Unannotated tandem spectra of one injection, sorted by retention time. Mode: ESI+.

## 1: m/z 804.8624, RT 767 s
226.954 : 100
362.927 : 31
498.909 : 27
158.965 : 20
702.860 : 20
430.920 : 20
294.966 : 19
634.902 : 19
319.156 : 19
420.885 : 18
694.838 : 18
566.878 : 17
129.985 : 17
216.926 : 17
540.871 : 16
566.908 : 16
668.856 : 16
446.895 : 16
642.138 : 16
703.885 : 16
735.495 : 15
462.868 : 15

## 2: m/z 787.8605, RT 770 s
226.951 : 100
362.928 : 75
379.925 : 64
158.965 : 33
472.901 : 33
378.912 : 32
430.912 : 27
242.927 : 26
401.934 : 26
243.935 : 24
404.816 : 23
129.990 : 22
266.973 : 21
447.915 : 20
363.936 : 20
310.974 : 19
448.878 : 19
519.256 : 18
311.934 : 18
431.922 : 18
336.928 : 18
514.923 : 18

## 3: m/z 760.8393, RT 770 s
226.952 : 100
270.978 : 28
158.966 : 28
352.902 : 25
420.889 : 21
294.933 : 20
404.910 : 20
362.924 : 17
472.912 : 16
421.865 : 15
403.963 : 14
498.898 : 14
295.945 : 13
216.923 : 13
354.896 : 13
218.914 : 13
265.957 : 13
405.914 : 12
421.912 : 12
447.906 : 12
501.881 : 12
363.928 : 12

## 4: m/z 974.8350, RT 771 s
430.913 : 100
226.953 : 76
566.886 : 57
498.901 : 50
362.931 : 44
634.871 : 41
702.869 : 25
634.881 : 24
431.924 : 15
772.853 : 13
363.248 : 12
637.828 : 12
700.865 : 12
243.939 : 11
140.950 : 11
298.045 : 11
401.945 : 11
432.918 : 11
567.897 : 11
226.184 : 10
310.136 : 10
417.136 : 10

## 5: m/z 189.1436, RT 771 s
134.098 : 100
149.121 : 54
150.125 : 27
149.146 : 17
119.076 : 16
174.110 : 14
93.070 : 13
122.092 : 13
160.099 : 13
135.098 : 12
159.094 : 11
148.108 : 10
175.120 : 6

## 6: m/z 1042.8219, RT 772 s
430.916 : 100
226.952 : 74
770.848 : 63
566.889 : 62
158.963 : 50
702.872 : 43
634.870 : 41
362.925 : 35
498.903 : 28
636.895 : 24
838.835 : 19
703.901 : 18
91.078 : 17
90.978 : 17
305.099 : 17
186.957 : 17
568.918 : 15
135.020 : 15
764.816 : 14
294.945 : 14
906.835 : 14
367.254 : 14

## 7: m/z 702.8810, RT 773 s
226.952 : 100
362.926 : 23
294.939 : 14
430.914 : 13
158.964 : 10
227.958 : 6
498.900 : 6
363.934 : 4
431.918 : 3

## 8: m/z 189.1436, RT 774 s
149.120 : 100
134.096 : 69
160.111 : 39
99.020 : 20
174.118 : 16
148.118 : 16
172.113 : 16
150.128 : 13
134.120 : 12
118.065 : 11
133.954 : 10
157.088 : 9
173.112 : 9
107.084 : 5

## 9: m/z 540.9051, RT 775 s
200.952 : 100
158.966 : 22
135.005 : 19
265.966 : 12
425.880 : 11
233.081 : 11
300.318 : 10
237.149 : 10
539.281 : 10
481.302 : 9
258.889 : 9
282.307 : 9
539.350 : 9
538.629 : 8
312.925 : 8
339.086 : 8
372.244 : 8
378.923 : 8
241.104 : 8
398.867 : 7
404.187 : 7
538.408 : 7

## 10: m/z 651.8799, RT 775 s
226.953 : 100
242.929 : 42
243.941 : 32
158.965 : 23
430.920 : 18
310.923 : 18
174.938 : 17
216.922 : 16
489.915 : 15
294.948 : 14
301.215 : 14
363.173 : 14
544.878 : 13
261.177 : 13
265.975 : 13
266.979 : 12
394.895 : 12
420.892 : 12
181.938 : 12
379.110 : 12
648.486 : 11
244.979 : 10

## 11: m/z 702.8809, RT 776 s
226.953 : 100
362.926 : 23
430.919 : 18
158.964 : 12
294.941 : 11
352.904 : 6
227.954 : 4
498.886 : 4
357.194 : 3
430.972 : 3
296.990 : 3
135.001 : 3

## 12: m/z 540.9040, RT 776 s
200.951 : 100
135.004 : 17
158.968 : 15
195.073 : 14
226.950 : 13
497.290 : 10
130.989 : 10
345.163 : 9
230.932 : 9
201.010 : 9
271.016 : 9
129.989 : 8
257.191 : 8
197.976 : 8
522.421 : 8
106.951 : 8
466.503 : 7
538.481 : 7
340.895 : 7
492.543 : 7
389.326 : 6
495.334 : 6

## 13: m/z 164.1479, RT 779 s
135.104 : 100
134.096 : 52
149.121 : 17
164.146 : 17
120.079 : 16
148.112 : 16
136.109 : 13
60.911 : 6
147.103 : 6
121.087 : 5
132.083 : 5
93.068 : 5
137.114 : 5
150.122 : 4
119.081 : 4
145.087 : 4
146.100 : 4
147.087 : 4
161.119 : 3
133.089 : 3
150.189 : 3

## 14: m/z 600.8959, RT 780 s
226.953 : 100
158.964 : 57
362.928 : 53
430.915 : 31
498.890 : 29
566.894 : 20
499.921 : 18
294.935 : 15
533.860 : 14
228.965 : 14
598.374 : 14
226.983 : 14
448.916 : 14
599.357 : 14
200.955 : 13
394.890 : 12
363.928 : 11
245.076 : 11
311.020 : 11
532.844 : 10
179.074 : 10
260.123 : 10

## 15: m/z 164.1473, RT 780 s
135.105 : 100
134.097 : 54
120.081 : 19
164.144 : 18
149.118 : 17
115.054 : 12
136.109 : 12
150.127 : 8
94.068 : 7
151.042 : 7
148.111 : 6
132.076 : 6
149.154 : 6
145.090 : 6
162.127 : 6
136.035 : 6
147.110 : 5
104.049 : 5
119.072 : 4
121.088 : 4
107.076 : 4
122.097 : 3

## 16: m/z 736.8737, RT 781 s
226.953 : 100
430.920 : 30
362.931 : 27
566.888 : 22
634.886 : 19
498.904 : 18
158.968 : 17
702.864 : 17
218.927 : 16
270.989 : 16
120.996 : 15
294.938 : 15
582.894 : 14
505.854 : 14
607.052 : 14
364.260 : 14
636.899 : 13
644.814 : 13
583.884 : 12
336.937 : 12
326.896 : 12
378.875 : 12

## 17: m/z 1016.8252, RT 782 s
226.953 : 100
608.882 : 47
540.883 : 37
472.893 : 31
242.928 : 25
676.870 : 20
378.913 : 18
473.915 : 15
405.922 : 15
430.916 : 14
447.909 : 14
136.009 : 13
189.094 : 13
838.869 : 13
744.847 : 13
609.864 : 12
634.881 : 12
742.977 : 12
610.892 : 12
853.730 : 12
702.902 : 11
746.881 : 11

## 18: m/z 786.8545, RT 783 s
226.953 : 100
362.927 : 50
582.855 : 50
652.903 : 43
430.903 : 36
158.967 : 31
446.903 : 30
515.865 : 24
651.897 : 24
734.845 : 22
515.897 : 21
566.892 : 20
265.966 : 19
783.494 : 18
650.883 : 18
227.950 : 18
559.568 : 18
584.919 : 18
445.969 : 17
514.897 : 17
336.932 : 16
381.307 : 16

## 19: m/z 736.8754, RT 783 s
226.951 : 100
634.882 : 31
430.918 : 31
566.896 : 29
498.907 : 25
158.964 : 25
530.864 : 17
216.925 : 13
702.857 : 12
624.831 : 12
363.940 : 12
379.913 : 11
298.912 : 11
375.334 : 11
703.851 : 11
227.951 : 10
464.888 : 10
629.826 : 10
650.865 : 10
717.897 : 10
326.982 : 10
362.929 : 10

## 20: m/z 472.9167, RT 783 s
200.954 : 100
158.963 : 72
135.004 : 44
136.111 : 37
471.330 : 36
132.973 : 33
242.940 : 29
174.936 : 29
244.254 : 28
325.164 : 25
454.342 : 25
457.329 : 25
364.966 : 24
471.231 : 23
175.956 : 22
284.340 : 21
200.810 : 21
383.248 : 20
470.246 : 20
346.244 : 19
136.004 : 18
401.232 : 18

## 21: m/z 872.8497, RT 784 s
226.952 : 100
430.914 : 27
227.960 : 20
294.946 : 20
702.867 : 18
362.919 : 16
472.917 : 14
598.834 : 14
158.907 : 13
310.119 : 12
464.880 : 12
666.836 : 12
363.937 : 11
598.866 : 11
540.894 : 11
770.853 : 11
158.965 : 10
241.067 : 10
235.125 : 10
378.909 : 10
453.206 : 10
243.943 : 10

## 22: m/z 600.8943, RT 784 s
226.952 : 100
430.916 : 40
158.964 : 35
362.926 : 32
498.906 : 25
227.957 : 15
336.938 : 15
294.938 : 15
598.305 : 15
502.873 : 14
200.952 : 14
566.890 : 12
278.151 : 11
565.363 : 10
159.027 : 10
228.957 : 9
467.217 : 9
566.632 : 9
403.927 : 8
463.221 : 8
431.911 : 8
276.122 : 8

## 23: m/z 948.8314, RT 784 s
226.952 : 100
608.876 : 54
472.905 : 49
676.866 : 43
362.934 : 37
404.918 : 37
540.889 : 31
336.930 : 29
542.934 : 25
430.915 : 23
270.984 : 17
351.985 : 17
676.905 : 17
447.923 : 16
488.876 : 15
446.898 : 15
503.050 : 15
541.885 : 15
242.918 : 15
474.930 : 14
158.965 : 14
812.835 : 14

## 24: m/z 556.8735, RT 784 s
226.951 : 100
158.965 : 99
216.921 : 83
200.954 : 70
162.941 : 22
294.958 : 21
181.048 : 20
219.064 : 20
207.957 : 20
412.839 : 19
338.943 : 19
298.917 : 18
305.002 : 18
336.937 : 18
377.021 : 18
435.890 : 18
308.872 : 17
362.923 : 17
554.874 : 17
286.108 : 17
202.971 : 17
554.415 : 17

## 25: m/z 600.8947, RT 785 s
226.952 : 100
430.912 : 41
158.965 : 39
362.925 : 34
566.886 : 22
336.922 : 18
227.958 : 15
200.952 : 14
498.899 : 13
431.938 : 13
160.968 : 9
431.898 : 8
223.089 : 8
432.916 : 7
159.977 : 7
342.128 : 7
352.901 : 7
462.866 : 7
502.889 : 7
325.271 : 6
93.009 : 6
218.914 : 6

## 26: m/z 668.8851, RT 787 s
226.952 : 100
430.914 : 42
362.926 : 33
566.892 : 26
294.935 : 15
634.873 : 12
158.965 : 11
498.906 : 10
437.191 : 9
294.962 : 7
404.914 : 6
394.882 : 6
135.020 : 5
530.889 : 5
635.889 : 4
368.304 : 4
567.895 : 4
279.120 : 4
363.935 : 4
488.863 : 4
172.092 : 4
227.952 : 4

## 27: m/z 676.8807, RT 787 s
336.928 : 100
404.915 : 57
472.902 : 38
226.950 : 38
200.953 : 33
540.890 : 13
362.925 : 13
158.962 : 13
430.915 : 11
405.912 : 10
270.979 : 9
473.906 : 9
378.897 : 8
579.903 : 7
335.169 : 7
200.035 : 7
650.867 : 7
446.907 : 6
135.006 : 6
268.934 : 6
401.944 : 6
473.199 : 6

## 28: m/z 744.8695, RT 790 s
336.928 : 100
404.915 : 54
226.953 : 47
200.953 : 36
472.902 : 25
385.234 : 15
294.934 : 14
362.931 : 14
446.892 : 14
268.944 : 13
430.920 : 13
158.966 : 13
378.900 : 13
227.966 : 12
608.901 : 11
514.891 : 10
261.071 : 9
650.886 : 9
242.930 : 9
337.942 : 9
135.052 : 8
403.284 : 8

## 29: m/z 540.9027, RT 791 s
200.954 : 100
226.955 : 17
158.963 : 12
201.957 : 8
242.938 : 7
106.950 : 5
288.930 : 5
140.958 : 4
308.890 : 4
538.792 : 4
243.936 : 4
539.322 : 4
203.962 : 4
234.198 : 4
419.840 : 4
492.828 : 4
320.854 : 4
386.904 : 4
538.307 : 4
294.945 : 4
244.926 : 4
336.930 : 4

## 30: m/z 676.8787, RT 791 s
200.953 : 100
336.927 : 71
226.953 : 26
514.881 : 9
158.964 : 9
337.931 : 8
201.958 : 8
106.950 : 8
268.945 : 7
498.895 : 6
244.942 : 6
404.928 : 6
294.939 : 5
362.931 : 5
582.886 : 5
304.909 : 5
272.960 : 5
430.911 : 5
288.920 : 5
336.875 : 5
379.878 : 5
402.889 : 5

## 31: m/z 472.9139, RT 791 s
200.955 : 100
226.955 : 53
280.885 : 15
107.967 : 15
236.926 : 15
352.845 : 15
326.889 : 14
135.005 : 14
158.964 : 13
288.923 : 13
295.130 : 13
457.274 : 13
90.976 : 12
409.313 : 11
202.951 : 11
261.149 : 11
471.257 : 11
198.928 : 10
321.157 : 10
455.221 : 9
337.122 : 9
426.810 : 9

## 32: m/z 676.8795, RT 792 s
200.954 : 100
336.928 : 52
226.953 : 45
404.917 : 24
362.925 : 20
158.965 : 15
446.907 : 14
337.935 : 12
448.915 : 11
194.094 : 10
448.221 : 9
169.059 : 9
378.910 : 9
660.830 : 8
220.936 : 8
388.884 : 8
392.885 : 8
440.882 : 8
292.891 : 8
298.920 : 8
458.880 : 8
622.844 : 8

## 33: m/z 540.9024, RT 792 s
200.953 : 100
158.967 : 37
334.889 : 16
236.924 : 14
226.953 : 12
174.935 : 12
225.073 : 11
201.960 : 10
272.914 : 9
285.127 : 9
346.878 : 9
292.888 : 9
393.224 : 9
266.960 : 9
160.966 : 8
538.885 : 8
494.247 : 8
173.080 : 8
135.006 : 8
414.872 : 8
220.930 : 8
364.883 : 8

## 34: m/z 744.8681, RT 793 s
336.927 : 100
200.955 : 89
226.955 : 56
158.964 : 36
404.913 : 29
362.933 : 27
470.808 : 20
360.883 : 18
403.872 : 18
701.189 : 17
337.933 : 16
430.952 : 16
576.840 : 16
197.083 : 15
519.252 : 15
430.906 : 15
227.955 : 14
472.903 : 14
364.924 : 14
718.842 : 14
402.921 : 13
508.883 : 13

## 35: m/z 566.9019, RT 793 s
226.952 : 100
158.966 : 43
362.928 : 11
324.924 : 8
428.880 : 7
288.926 : 7
366.887 : 7
484.815 : 7
372.875 : 6
556.733 : 6
227.958 : 6
330.906 : 6
90.978 : 6
220.935 : 6
268.960 : 6
140.967 : 5
291.150 : 5
415.846 : 5
534.772 : 5
210.905 : 5
283.261 : 5
242.931 : 5

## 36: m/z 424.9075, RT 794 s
220.937 : 100
239.115 : 15
292.898 : 15
238.942 : 14
392.881 : 14
293.041 : 13
91.985 : 12
263.117 : 12
347.149 : 12
345.172 : 11
350.893 : 11
237.117 : 11
376.882 : 11
226.949 : 11
289.153 : 11
309.272 : 10
311.143 : 10
158.963 : 9
360.837 : 9
194.929 : 9
288.920 : 9
300.891 : 9

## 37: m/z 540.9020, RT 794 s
200.953 : 100
288.921 : 20
446.827 : 19
534.850 : 19
226.950 : 18
274.920 : 15
284.106 : 15
106.954 : 14
231.057 : 14
375.901 : 14
237.076 : 14
262.924 : 13
270.902 : 13
292.904 : 13
335.921 : 13
434.873 : 13
495.832 : 13
201.974 : 13
350.904 : 13
470.856 : 13
298.899 : 12
460.865 : 12

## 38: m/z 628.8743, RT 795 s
288.926 : 100
226.947 : 27
304.912 : 22
418.871 : 19
356.908 : 18
286.907 : 17
524.846 : 16
354.901 : 16
416.081 : 15
200.949 : 15
140.146 : 14
378.867 : 14
499.864 : 14
454.873 : 14
195.096 : 13
376.882 : 13
396.895 : 13
477.812 : 13
406.945 : 13
158.965 : 12
261.101 : 12
106.950 : 12

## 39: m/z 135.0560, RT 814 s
121.091 : 100
106.066 : 33
120.082 : 30
105.003 : 20
116.934 : 16
122.094 : 15
124.006 : 6

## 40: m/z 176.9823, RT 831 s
158.971 : 100
140.961 : 84
176.981 : 72
122.948 : 64
138.960 : 30
156.966 : 30
174.984 : 25
142.955 : 24
159.972 : 17
152.952 : 16
101.950 : 15
97.971 : 15
116.942 : 14
135.946 : 14
150.953 : 13
131.971 : 13
120.929 : 12
118.937 : 11
123.077 : 10
139.960 : 9
121.953 : 8
158.109 : 7

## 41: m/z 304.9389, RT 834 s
263.904 : 100
227.886 : 22
209.872 : 21
245.897 : 20
264.869 : 19
192.011 : 18
124.008 : 18
121.013 : 17
242.919 : 17
253.930 : 17
264.898 : 17
222.904 : 16
132.974 : 16
261.914 : 16
228.886 : 15
248.885 : 15
237.886 : 14
144.015 : 14
187.908 : 14
228.080 : 13
244.898 : 13
281.922 : 13

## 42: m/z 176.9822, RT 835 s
140.959 : 100
176.979 : 85
122.950 : 79
156.965 : 71
158.971 : 41
138.965 : 37
150.958 : 34
157.959 : 32
134.949 : 24
152.957 : 21
159.972 : 20
117.939 : 18
139.954 : 18
142.947 : 18
100.942 : 18
116.934 : 17
136.976 : 17
168.960 : 16
121.940 : 16
166.966 : 15
120.956 : 15
174.969 : 15

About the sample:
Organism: Acropora yongei
Mass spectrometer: maXis
Study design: Acropora yongei corals were examined for changes in platelet-activating factor (PAF) and related lipids under tissue growth, shading versus higher UV light, and competitive interactions.
This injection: material: coral tissue extract; method: C18 UPLC, positive ESI, maXis Q-TOF; extract: 70% methanol
Data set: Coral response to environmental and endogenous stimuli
